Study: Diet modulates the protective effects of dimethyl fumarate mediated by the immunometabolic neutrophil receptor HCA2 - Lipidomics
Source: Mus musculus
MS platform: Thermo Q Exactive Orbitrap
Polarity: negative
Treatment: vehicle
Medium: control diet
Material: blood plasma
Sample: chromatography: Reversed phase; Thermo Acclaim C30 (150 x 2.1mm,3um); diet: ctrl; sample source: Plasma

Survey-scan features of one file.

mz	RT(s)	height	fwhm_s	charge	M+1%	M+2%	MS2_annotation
859.534	548	7.4e5	15	-	-	-	PI 36:3, C45H81O13P [M-H]-
1586.135	551	1.8e7	19	1	99	49
767.559	551	5.1e6	13	-	-	-
909.550	551	4.8e6	12	-	-	-	PI 40:6, C49H83O13P [M-H]-
828.577	554	1.6e8	16	1	49	14
738.509	554	2.5e7	13	1	44	11	PE 36:4, C41H74NO8P [M-H]-
768.556	554	1.7e7	16	1	45	11	C43H80NO8P [M-H]-
878.592	554	3.7e6	41	1	55	-	PC 40:6, C48H84NO8P [M+HCOO]-
2370.705	554	2.9e6	13	1	64	31
1496.068	554	1.3e6	13	1	87	47
834.565	554	1.2e6	16	1	52	-
2411.674	554	9.2e5	19	1	159	101
806.496	554	8.2e5	14	-	-	-
843.596	554	8.0e5	16	1	30	-
1612.150	558	5.9e6	16	1	91	52
896.564	558	4.7e6	17	1	48	15
1654.124	558	2.6e6	20	1	106	58
1680.140	558	1.4e6	17	1	100	49
806.533	558	1.2e6	33	1	56	-
1522.084	558	1.2e6	17	1	85	44
2438.693	558	9.1e5	14	1	86	-
876.577	558	7.8e5	20	1	63	-
764.524	562	1.5e7	17	1	47	-	PE 38:5, C43H76NO8P [M-H]-
864.576	562	3.9e6	17	-	-	-
835.535	562	2.3e6	17	1	40	11	PI 34:1, C43H81O13P [M-H]-
964.551	562	1.4e6	17	1	53	15
1722.112	562	1.1e6	13	1	88	40
780.520	565	2.7e6	17	1	47	-
938.537	565	1.1e6	20	1	53	15
832.511	565	1.0e6	13	-	-	-
761.583	565	7.9e5	13	1	53	-
1555.163	568	2.0e6	10	1	89	43
841.580	568	1.3e6	17	-	-	-
933.580	568	1.3e6	10	1	47	-
1623.150	568	1.0e6	9	1	75	47
1649.167	568	9.3e5	17	1	88	54
797.605	571	1.2e8	18	1	45	12
737.584	571	1.8e7	18	1	42	11
714.509	571	8.5e6	14	1	40	11	PE 34:2, C39H74NO8P [M-H]-
1550.209	571	4.5e6	11	1	92	39
1581.180	571	2.4e6	18	1	92	51
866.593	571	2.1e6	17	-	-	-
736.577	571	1.1e6	15	-	-	-
852.577	575	1.7e7	19	1	54	-	PC 38:5, C46H82NO8P [M+HCOO]-
1638.154	575	1.1e7	15	1	95	46
796.599	575	7.6e6	18	-	-	-
836.582	575	5.6e6	19	1	55	16
885.479	575	2.2e6	15	-	-	-
1706.144	575	2.1e6	19	1	94	-
1643.109	575	1.4e6	19	1	103	43
2524.700	575	1.3e6	15	1	169	-
811.620	575	1.1e6	15	1	47	-
2390.750	575	1.0e6	15	-	-	-
2421.723	575	9.3e5	15	1	142	107
2392.755	575	8.7e5	15	-	-	-
1605.181	575	8.4e5	15	1	99	-
885.551	579	3.9e8	19	1	52	15
1772.105	579	1.3e7	15	1	108	62
953.538	579	8.5e6	21	1	53	19
1669.127	579	5.6e6	15	1	103	55
862.597	579	2.8e6	18	1	56	-	C49H85NO9P-
790.563	579	2.8e6	18	1	46	49
1794.087	579	2.7e6	15	1	98	58
1693.129	579	1.6e6	19	1	109	-
1737.114	579	1.1e6	18	1	88	58
2546.680	579	9.5e5	15	1	132	91
2555.669	579	7.8e5	15	1	148	-
2578.651	579	7.2e5	15	1	113	96
746.514	583	1.3e7	14	1	48	-
810.567	583	5.7e6	18	1	53	-
740.524	583	5.5e6	14	1	47	-	PE 36:3, C41H76NO8P [M-H]-
1021.525	583	1.4e6	21	1	56	20
911.564	583	1.1e6	18	1	52	-	PI 40:5, C49H85O13P [M-H]-
750.543	583	8.0e5	30	1	48	-
854.592	586	1.3e7	31	1	49	14	PC 38:4, C46H84NO8P [M+HCOO]-
772.530	586	3.0e6	17	1	56	-
794.571	586	9.3e5	31	1	51	-
922.580	589	9.6e5	40	1	55	-	C48H86NNaO12P-
782.534	589	7.6e5	17	1	47	-
861.551	592	3.9e7	13	1	51	15
840.578	592	1.1e7	17	1	49	-	PC 37:4, C45H82NO8P [M+HCOO]-
929.539	592	3.6e6	13	1	51	17	C46H83NaO15P-
851.630	592	2.3e6	17	1	49	15
810.531	592	1.6e6	16	1	54	-
997.526	592	1.3e6	16	1	58	20
780.556	592	1.1e6	17	1	44	-
908.565	592	9.9e5	16	1	52	-	C47H84NNaO12P-
964.553	592	8.3e5	27	-	-	-
709.554	599	6.8e6	13	1	40	10
777.541	599	9.7e5	13	-	-	-
764.525	599	9.1e5	16	1	45	-	C43H76NO8P [M-H]-
848.546	602	1.6e6	16	1	50	-
786.567	605	2.1e6	16	1	48	-
880.570	605	2.0e6	12	1	53	15
948.557	605	1.1e6	12	1	55	15
812.583	609	2.3e7	19	1	50	14
816.578	609	2.3e7	16	1	49	-	PC 35:2, C43H82NO8P [M+HCOO]-
752.561	609	2.8e6	19	1	47	14
756.556	609	2.7e6	16	1	48	10	C42H80NO8P [M-H]-
884.565	609	2.1e6	16	-	-	-	C45H84NNaO12P-
